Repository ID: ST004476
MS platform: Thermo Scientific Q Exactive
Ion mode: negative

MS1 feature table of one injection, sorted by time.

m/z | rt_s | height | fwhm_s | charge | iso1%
238.959 | 695 | 3.4e5 | 5 | 1 | 6
83.014 | 695 | 1.9e5 | 2 | - | -
216.099 | 695 | 1.8e5 | 7 | - | -
253.086 | 695 | 1.6e5 | 10 | - | -
88.997 | 695 | 1.6e5 | 3 | - | -
94.965 | 695 | 3.6e5 | 54 | - | -
101.061 | 696 | 6.1e5 | 1 | - | -
241.931 | 696 | 1.3e5 | 4 | - | -
245.028 | 696 | 1.5e5 | 40 | - | -
201.038 | 696 | 4.8e5 | 37 | - | -
138.020 | 696 | 4.8e5 | 8 | - | -
83.014 | 696 | 1.9e5 | 2 | - | -
243.048 | 696 | 1.7e5 | 32 | - | -
375.114 | 696 | 1.3e5 | 17 | - | -
101.061 | 697 | 6.3e5 | 3 | - | -
87.045 | 697 | 5.1e5 | 71 | - | -
123.902 | 697 | 3.4e5 | 15 | - | -
114.056 | 697 | 2.2e5 | 4 | - | -
91.029 | 697 | 1.3e5 | 27 | - | -
153.017 | 697 | 3.9e5 | 18 | 1 | 5
83.014 | 697 | 2.6e5 | 7 | - | -
175.047 | 697 | 2.3e5 | 10 | - | -
302.045 | 697 | 6.3e5 | 29 | - | -
263.009 | 697 | 4.1e5 | 7 | - | -
72.993 | 698 | 7.4e5 | 8 | - | -
222.062 | 698 | 1.3e5 | 20 | - | -
132.038 | 698 | 1.6e5 | 23 | - | -
179.133 | 698 | 6.8e5 | 4 | - | -
72.017 | 698 | 2.9e5 | 11 | - | -
144.038 | 699 | 3.7e5 | 25 | - | -
171.027 | 699 | 1.5e5 | 24 | - | -
125.024 | 699 | 4.6e5 | 13 | - | -
72.009 | 699 | 3.5e5 | 17 | - | -
103.040 | 699 | 2.4e5 | 19 | - | -
135.051 | 699 | 1.8e5 | 8 | - | -
112.017 | 699 | 1.6e5 | 9 | - | -
179.135 | 699 | 6.2e5 | 3 | - | -
238.958 | 700 | 4.0e5 | 5 | - | -
117.075 | 700 | 3.8e5 | 10 | - | -
178.981 | 700 | 6.6e5 | 4 | - | -
102.028 | 700 | 2.9e5 | 21 | - | -
88.998 | 700 | 1.6e5 | 10 | - | -
119.976 | 701 | 3.0e5 | 12 | - | -
419.140 | 701 | 8.1e5 | 18 | 1 | 18
95.014 | 701 | 7.2e5 | 26 | - | -
225.061 | 702 | 7.8e5 | 25 | - | -
162.049 | 702 | 6.6e5 | 28 | - | -
223.046 | 702 | 2.5e5 | 23 | - | -
111.009 | 702 | 1.3e5 | 4 | - | -
72.993 | 702 | 7.5e5 | 3 | - | -
244.055 | 702 | 4.7e5 | 37 | - | -
94.965 | 702 | 3.6e5 | 7 | - | -
114.056 | 702 | 3.2e5 | 6 | - | -
321.080 | 702 | 9.2e5 | 28 | - | -
97.029 | 702 | 1.7e5 | 28 | - | -
115.040 | 703 | 9.6e5 | 340 | - | -
214.930 | 703 | 2.0e5 | 2 | - | -
321.068 | 703 | 3.5e5 | 31 | - | -
179.134 | 703 | 7.2e5 | 3 | - | -
261.059 | 703 | 6.2e5 | 31 | - | -
90.028 | 703 | 5.8e5 | 28 | - | -
239.195 | 703 | 4.0e5 | 11 | 1 | 11
238.961 | 703 | 3.2e5 | 7 | - | -
72.017 | 703 | 3.1e5 | 8 | - | -
135.971 | 703 | 2.6e5 | 21 | - | -
299.098 | 703 | 1.8e5 | 19 | - | -
226.057 | 703 | 1.5e5 | 21 | - | -
112.017 | 703 | 1.4e5 | 11 | - | -
119.076 | 703 | 1.4e5 | 5 | - | -
148.991 | 703 | 1.3e5 | 8 | - | -
381.101 | 704 | 4.3e5 | 33 | - | -
145.014 | 704 | 4.1e5 | 10 | 1 | 9
215.133 | 704 | 1.4e5 | 5 | - | -
361.124 | 704 | 5.0e5 | 20 | 1 | 13
145.050 | 704 | 2.7e5 | 9 | - | -
239.192 | 704 | 1.8e5 | 3 | - | -
101.061 | 705 | 6.6e5 | 7 | - | -
106.041 | 705 | 7.2e5 | 2 | - | -
72.993 | 705 | 7.4e5 | 8 | - | -
311.109 | 705 | 1.9e5 | 7 | - | -
131.046 | 706 | 4.2e5 | 9 | - | -
238.959 | 706 | 3.8e5 | 2 | - | -
83.014 | 706 | 2.5e5 | 2 | - | -
101.061 | 706 | 6.8e5 | 2 | - | -
114.028 | 706 | 6.4e5 | 26 | - | -
368.108 | 706 | 1.7e5 | 40 | - | -
106.041 | 706 | 8.1e5 | 1 | - | -
153.017 | 707 | 4.2e5 | 11 | - | -
366.109 | 707 | 2.9e5 | 41 | - | -
441.122 | 707 | 2.7e5 | 22 | - | -
148.044 | 707 | 2.1e5 | 3 | - | -
324.050 | 707 | 1.2e5 | 9 | - | -
138.020 | 707 | 4.2e5 | 3 | - | -
179.131 | 707 | 6.0e5 | 2 | - | -
335.067 | 707 | 1.7e5 | 10 | - | -
121.039 | 708 | 1.7e5 | 36 | - | -
547.168 | 708 | 1.5e5 | 27 | - | -
148.061 | 708 | 1.4e5 | 192 | - | -
178.981 | 708 | 5.5e5 | 3 | - | -
96.962 | 708 | 1.6e5 | 66 | - | -
88.998 | 708 | 1.4e5 | 6 | - | -
99.008 | 709 | 4.1e5 | 3 | - | -
72.009 | 709 | 3.2e5 | 4 | - | -
115.004 | 709 | 1.5e5 | 4 | - | -
207.051 | 709 | 2.7e5 | 29 | - | -
119.017 | 710 | 9.1e5 | 1 | - | -
167.997 | 710 | 8.4e5 | 18 | - | -
179.133 | 710 | 6.1e5 | 5 | - | -
94.965 | 710 | 4.3e5 | 8 | - | -
239.197 | 710 | 3.7e5 | 7 | 1 | 9
72.017 | 710 | 2.8e5 | 4 | - | -
215.134 | 710 | 1.3e5 | 4 | - | -
202.072 | 710 | 2.5e5 | 10 | - | -
148.044 | 710 | 1.9e5 | 20 | - | -
119.076 | 710 | 1.3e5 | 8 | - | -
242.174 | 710 | 1.3e5 | 6 | - | -
101.061 | 711 | 6.5e5 | 4 | - | -
138.020 | 711 | 4.3e5 | 6 | - | -
178.978 | 711 | 5.7e5 | 3 | 1 | 7
132.057 | 711 | 1.3e5 | 2 | - | -
363.098 | 712 | 2.6e5 | 7 | 1 | 15
119.976 | 712 | 2.3e5 | 14 | - | -
133.014 | 712 | 1.6e5 | 24 | - | -
88.997 | 712 | 1.2e5 | 7 | - | -
239.195 | 712 | 2.9e5 | 4 | - | -
237.061 | 712 | 2.6e5 | 30 | - | -
72.017 | 712 | 2.5e5 | 7 | - | -
191.020 | 712 | 2.5e5 | 33 | - | -
179.135 | 712 | 4.2e5 | 2 | - | -
239.199 | 712 | 2.3e5 | 2 | - | -
129.056 | 713 | 3.1e5 | 4 | - | -
102.056 | 713 | 3.9e5 | 5 | - | -
72.009 | 713 | 3.5e5 | 3 | - | -
101.061 | 714 | 6.4e5 | 2 | - | -
99.009 | 714 | 3.9e5 | 21 | - | -
239.192 | 714 | 1.3e5 | 4 | - | -
125.018 | 714 | 3.4e5 | 2 | - | -
207.081 | 714 | 2.0e5 | 6 | - | -
114.056 | 714 | 5.3e5 | 19 | - | -
431.134 | 714 | 4.4e5 | 8 | 1 | 20
177.040 | 714 | 3.7e5 | 38 | - | -
238.955 | 715 | 1.4e5 | 3 | - | -
273.052 | 715 | 2.2e5 | 8 | - | -
101.061 | 716 | 6.4e5 | 53 | - | -
143.108 | 717 | 5.5e5 | 266 | - | -
179.038 | 718 | 7.5e5 | 24 | - | -
178.981 | 718 | 1.4e5 | 2 | - | -
98.007 | 718 | 2.5e5 | 9 | - | -
125.018 | 719 | 8.1e5 | 10 | - | -
228.081 | 719 | 4.3e5 | 9 | - | -
278.981 | 719 | 1.6e5 | 15 | - | -
336.050 | 719 | 1.4e5 | 12 | - | -
144.067 | 720 | 3.8e5 | 8 | - | -
170.046 | 721 | 1.6e5 | 8 | - | -
128.035 | 721 | 7.0e5 | 21 | 1 | 7
161.108 | 723 | 2.4e5 | 68 | - | -
86.025 | 723 | 2.2e5 | 56 | - | -
102.056 | 724 | 8.1e5 | 24 | - | -
240.036 | 725 | 1.5e5 | 20 | - | -
255.047 | 725 | 1.5e5 | 25 | - | -
143.991 | 726 | 1.3e5 | 59 | - | -
212.093 | 731 | 4.6e5 | 12 | - | -
256.082 | 731 | 1.5e5 | 11 | - | -
129.019 | 733 | 2.8e5 | 26 | - | -
308.099 | 738 | 1.8e5 | 26 | - | -
101.981 | 740 | 1.4e5 | 42 | - | -
98.967 | 741 | 4.1e5 | 34 | - | -
359.125 | 741 | 1.5e5 | 10 | 1 | 21
179.038 | 742 | 6.7e5 | 13 | - | -
140.029 | 742 | 1.9e5 | 5 | - | -
245.114 | 744 | 1.5e5 | 13 | - | -
181.009 | 744 | 2.1e5 | 52 | - | -
140.029 | 745 | 2.4e5 | 3 | - | -
125.900 | 745 | 1.4e5 | 17 | - | -
100.986 | 746 | 2.0e5 | 47 | - | -
243.092 | 747 | 4.1e5 | 13 | 1 | 11
156.024 | 747 | 3.7e5 | 14 | - | -
124.010 | 747 | 3.7e5 | 13 | 1 | 7
184.018 | 748 | 1.5e5 | 13 | - | -
144.975 | 748 | 1.3e5 | 46 | - | -
391.571 | 752 | 2.7e5 | 9 | - | -
784.149 | 753 | 4.7e5 | 9 | 1 | 32
162.960 | 753 | 1.4e5 | 40 | - | -
123.989 | 759 | 3.8e5 | 52 | - | -
288.109 | 760 | 1.5e5 | 7 | 1 | 16
236.980 | 761 | 1.6e5 | 14 | - | -
173.984 | 762 | 1.2e5 | 13 | - | -
172.958 | 763 | 2.1e5 | 58 | - | -
144.066 | 763 | 1.4e5 | 24 | - | -
135.895 | 765 | 4.1e5 | 50 | - | -
132.900 | 765 | 2.0e5 | 8 | - | -
137.892 | 765 | 1.5e5 | 46 | - | -
82.030 | 767 | 1.5e5 | 4 | - | -
664.117 | 768 | 2.4e5 | 6 | 1 | 25
133.065 | 768 | 2.6e5 | 5 | - | -
347.103 | 768 | 2.2e5 | 10 | 1 | 16
129.056 | 769 | 3.7e5 | 66 | 1 | 9
115.007 | 769 | 3.2e5 | 111 | - | -
95.025 | 769 | 2.2e5 | 231 | - | -
112.999 | 769 | 1.2e5 | 19 | - | -
205.072 | 770 | 1.6e5 | 10 | - | -
342.074 | 770 | 1.6e5 | 10 | - | -
117.004 | 772 | 1.5e5 | 88 | - | -
302.045 | 772 | 2.7e5 | 7 | - | -
296.942 | 772 | 2.0e5 | 27 | - | -
156.991 | 774 | 5.1e5 | 90 | - | -
194.906 | 774 | 4.7e5 | 22 | - | -
235.953 | 774 | 3.3e5 | 48 | - | -
278.000 | 774 | 1.6e5 | 20 | - | -
133.065 | 774 | 4.0e5 | 3 | - | -
203.029 | 775 | 4.4e5 | 6 | 1 | 5
236.953 | 775 | 1.5e5 | 19 | - | -
118.009 | 775 | 1.8e5 | 5 | - | -
118.093 | 775 | 1.6e5 | 2 | - | -
259.091 | 775 | 2.0e5 | 5 | - | -
132.966 | 776 | 4.9e5 | 2 | - | -
217.992 | 776 | 3.9e5 | 12 | - | -
158.043 | 776 | 1.8e5 | 10 | - | -
200.054 | 777 | 4.1e5 | 21 | 1 | 10
159.015 | 777 | 4.1e5 | 27 | - | -
386.033 | 777 | 2.7e5 | 10 | 1 | 13
287.086 | 777 | 2.1e5 | 14 | - | -
74.024 | 778 | 6.8e5 | 13 | - | -
72.009 | 778 | 6.0e5 | 11 | - | -
231.023 | 778 | 5.2e5 | 6 | 1 | 8
262.093 | 778 | 3.8e5 | 6 | 1 | 14
296.952 | 778 | 1.5e5 | 17 | - | -
126.905 | 778 | 1.9e5 | 1 | - | -
118.093 | 778 | 1.8e5 | 3 | - | -
267.072 | 778 | 1.7e5 | 10 | - | -
149.944 | 778 | 1.6e5 | 14 | - | -
119.976 | 778 | 2.6e5 | 40 | - | -
337.063 | 778 | 1.6e5 | 12 | - | -
196.054 | 778 | 1.4e5 | 25 | 1 | 22
72.993 | 779 | 3.3e5 | 40 | - | -
294.013 | 779 | 1.3e5 | 16 | - | -
146.104 | 780 | 2.7e5 | 3 | - | -
147.946 | 780 | 3.2e5 | 11 | - | -
116.007 | 780 | 2.1e5 | 27 | - | -
120.055 | 780 | 1.8e5 | 19 | - | -
132.868 | 780 | 2.6e5 | 26 | - | -
114.020 | 780 | 1.5e5 | 99 | - | -
133.063 | 781 | 5.8e5 | 16 | - | -
367.056 | 781 | 3.8e5 | 17 | - | -
209.041 | 781 | 3.3e5 | 14 | - | -
260.057 | 781 | 2.9e5 | 11 | - | -
310.102 | 781 | 2.3e5 | 12 | 1 | 14
279.035 | 781 | 1.9e5 | 18 | - | -
73.029 | 783 | 7.7e5 | 6 | - | -
236.988 | 783 | 7.1e5 | 19 | - | -
145.988 | 783 | 5.6e5 | 8 | - | -
235.992 | 783 | 1.9e5 | 19 | - | -
193.065 | 783 | 1.6e5 | 7 | - | -
403.555 | 784 | 9.7e5 | 9 | 2 | 34
315.081 | 784 | 8.6e5 | 11 | 1 | 9
228.049 | 784 | 6.3e5 | 11 | - | -
293.099 | 784 | 6.1e5 | 9 | 1 | 11
245.971 | 784 | 4.7e5 | 12 | - | -
183.970 | 784 | 2.2e5 | 12 | - | -
595.203 | 784 | 2.0e5 | 9 | - | -
315.068 | 784 | 1.5e5 | 8 | - | -
808.118 | 784 | 1.4e5 | 9 | - | -
308.056 | 784 | 1.2e5 | 7 | - | -
328.058 | 786 | 8.8e5 | 13 | 1 | 10
146.104 | 786 | 7.1e5 | 11 | - | -
272.089 | 786 | 5.8e5 | 14 | 1 | 11
147.043 | 786 | 5.6e5 | 11 | - | -
132.966 | 786 | 5.2e5 | 12 | - | -
228.036 | 786 | 3.9e5 | 11 | - | -
613.160 | 786 | 3.8e5 | 8 | 1 | 20
175.036 | 786 | 3.0e5 | 8 | - | -
475.112 | 786 | 2.4e5 | 11 | - | -
261.986 | 786 | 2.1e5 | 10 | - | -
118.011 | 786 | 1.8e5 | 13 | - | -
305.045 | 788 | 3.5e5 | 39 | - | -
220.119 | 788 | 3.4e5 | 10 | - | -
306.247 | 788 | 2.4e5 | 12 | - | -
406.001 | 788 | 1.8e5 | 14 | - | -
305.910 | 788 | 1.2e5 | 12 | - | -
440.132 | 789 | 9.4e5 | 8 | 1 | 19
382.550 | 789 | 4.8e5 | 10 | 2 | 26
225.017 | 789 | 4.2e5 | 10 | - | -
399.046 | 789 | 1.4e5 | 9 | - | -
370.127 | 789 | 1.4e5 | 9 | - | -
285.038 | 789 | 1.2e5 | 10 | - | -
144.078 | 791 | 8.0e5 | 8 | - | -
336.051 | 791 | 3.2e5 | 8 | - | -
563.123 | 791 | 2.4e5 | 8 | - | -
312.937 | 791 | 1.5e5 | 12 | - | -
217.072 | 791 | 1.4e5 | 7 | - | -
171.041 | 791 | 1.4e5 | 7 | - | -
317.099 | 793 | 2.4e5 | 6 | - | -
325.034 | 793 | 2.0e5 | 8 | - | -
189.088 | 793 | 1.5e5 | 10 | - | -
245.114 | 793 | 1.4e5 | 7 | - | -
232.939 | 793 | 1.4e5 | 12 | - | -
314.097 | 793 | 1.3e5 | 6 | - | -
103.004 | 794 | 3.3e5 | 36 | - | -
303.035 | 794 | 3.0e5 | 10 | - | -
203.067 | 794 | 2.3e5 | 10 | - | -
337.035 | 794 | 2.2e5 | 10 | - | -
273.038 | 794 | 1.9e5 | 7 | - | -
142.051 | 794 | 1.6e5 | 10 | - | -
628.056 | 794 | 1.6e5 | 7 | - | -
116.035 | 794 | 1.4e5 | 67 | - | -
161.913 | 794 | 1.4e5 | 27 | - | -
404.044 | 796 | 8.7e5 | 10 | 1 | 8
96.990 | 796 | 8.4e5 | 7 | - | -
96.929 | 796 | 8.0e5 | 8 | - | -
291.131 | 796 | 7.2e5 | 10 | 1 | 9
101.024 | 796 | 6.9e5 | 205 | - | -
265.011 | 796 | 6.4e5 | 10 | - | -
88.988 | 796 | 5.9e5 | 17 | - | -
390.055 | 796 | 4.2e5 | 10 | - | -
125.036 | 796 | 4.1e5 | 12 | - | -
178.963 | 796 | 3.2e5 | 8 | - | -
79.957 | 796 | 2.5e5 | 15 | - | -
178.950 | 796 | 1.6e5 | 8 | - | -
134.865 | 796 | 1.5e5 | 26 | - | -
143.915 | 796 | 1.3e5 | 56 | - | -
704.041 | 796 | 1.3e5 | 7 | - | -
174.937 | 798 | 9.2e5 | 7 | - | -
402.028 | 798 | 6.8e5 | 8 | 1 | 12
216.909 | 798 | 6.2e5 | 8 | - | -
101.072 | 798 | 5.0e5 | 10 | - | -
353.077 | 798 | 5.0e5 | 9 | - | -
106.041 | 798 | 5.0e5 | 7 | - | -
419.055 | 798 | 4.9e5 | 9 | - | -
313.113 | 798 | 4.5e5 | 12 | - | -
100.004 | 798 | 3.2e5 | 313 | - | -
252.914 | 798 | 3.0e5 | 7 | - | -
287.073 | 798 | 2.8e5 | 14 | - | -
196.923 | 798 | 2.6e5 | 7 | - | -
118.942 | 798 | 2.4e5 | 10 | - | -
535.037 | 798 | 2.4e5 | 9 | - | -
107.025 | 798 | 2.3e5 | 10 | - | -
289.068 | 798 | 1.8e5 | 10 | - | -
196.885 | 798 | 1.8e5 | 7 | - | -
74.004 | 798 | 1.5e5 | 12 | - | -
272.054 | 798 | 1.3e5 | 10 | - | -
145.119 | 799 | 8.0e5 | 12 | 1 | 7
122.025 | 799 | 7.5e5 | 19 | 1 | 8
167.044 | 799 | 5.0e5 | 17 | - | -
203.056 | 799 | 4.1e5 | 10 | - | -
111.009 | 799 | 3.8e5 | 12 | - | -
335.065 | 799 | 3.6e5 | 14 | - | -
402.082 | 799 | 2.5e5 | 7 | - | -
88.004 | 799 | 2.3e5 | 112 | - | -
388.055 | 799 | 2.1e5 | 7 | - | -
258.038 | 799 | 1.7e5 | 9 | - | -
156.028 | 799 | 1.7e5 | 12 | - | -
247.093 | 799 | 1.5e5 | 9 | - | -
410.563 | 799 | 1.4e5 | 9 | - | -
325.077 | 799 | 1.3e5 | 15 | - | -
613.140 | 801 | 9.8e5 | 7 | 1 | 24
85.029 | 801 | 5.8e5 | 14 | - | -
189.052 | 801 | 4.5e5 | 9 | - | -
208.057 | 801 | 2.4e5 | 15 | - | -
432.558 | 801 | 2.1e5 | 9 | 2 | 53
566.123 | 801 | 1.4e5 | 9 | - | -
74.045 | 801 | 1.3e5 | 15 | - | -
115.921 | 803 | 5.2e5 | 12 | - | -
259.087 | 803 | 2.7e5 | 7 | - | -
320.055 | 803 | 2.3e5 | 15 | - | -
175.025 | 803 | 2.2e5 | 10 | - | -
282.020 | 803 | 2.0e5 | 9 | - | -
172.018 | 803 | 1.6e5 | 9 | - | -
244.987 | 803 | 1.5e5 | 10 | - | -
246.042 | 803 | 1.4e5 | 13 | - | -
252.486 | 805 | 6.8e5 | 10 | - | -
235.046 | 805 | 5.2e5 | 12 | 1 | 12
505.978 | 805 | 5.1e5 | 9 | - | -
72.009 | 805 | 5.0e5 | 21 | - | -
343.091 | 805 | 3.3e5 | 9 | - | -
99.926 | 805 | 2.6e5 | 55 | - | -
587.030 | 805 | 2.1e5 | 10 | - | -
131.046 | 805 | 1.9e5 | 17 | - | -
270.931 | 806 | 6.5e5 | 8 | - | -
194.906 | 806 | 6.4e5 | 13 | - | -
210.910 | 806 | 2.5e5 | 8 | - | -
186.038 | 806 | 2.4e5 | 14 | - | -
261.073 | 806 | 2.0e5 | 8 | - | -
168.991 | 806 | 1.9e5 | 12 | - | -
104.069 | 806 | 1.6e5 | 16 | - | -
196.895 | 806 | 1.3e5 | 8 | - | -
610.113 | 808 | 5.4e5 | 9 | 1 | 26
205.035 | 808 | 5.3e5 | 15 | - | -
236.023 | 808 | 2.0e5 | 10 | - | -
202.026 | 810 | 5.1e5 | 73 | - | -
247.971 | 810 | 3.8e5 | 24 | 1 | 20
234.002 | 810 | 2.2e5 | 12 | - | -
304.553 | 810 | 1.9e5 | 9 | - | -
146.966 | 810 | 1.5e5 | 12 | - | -
192.988 | 810 | 1.4e5 | 10 | - | -
253.009 | 810 | 1.4e5 | 12 | - | -
290.099 | 811 | 3.0e5 | 10 | - | -
247.057 | 811 | 2.1e5 | 9 | - | -
275.088 | 811 | 1.8e5 | 9 | - | -
114.020 | 811 | 1.6e5 | 113 | - | -
296.051 | 811 | 1.5e5 | 9 | - | -
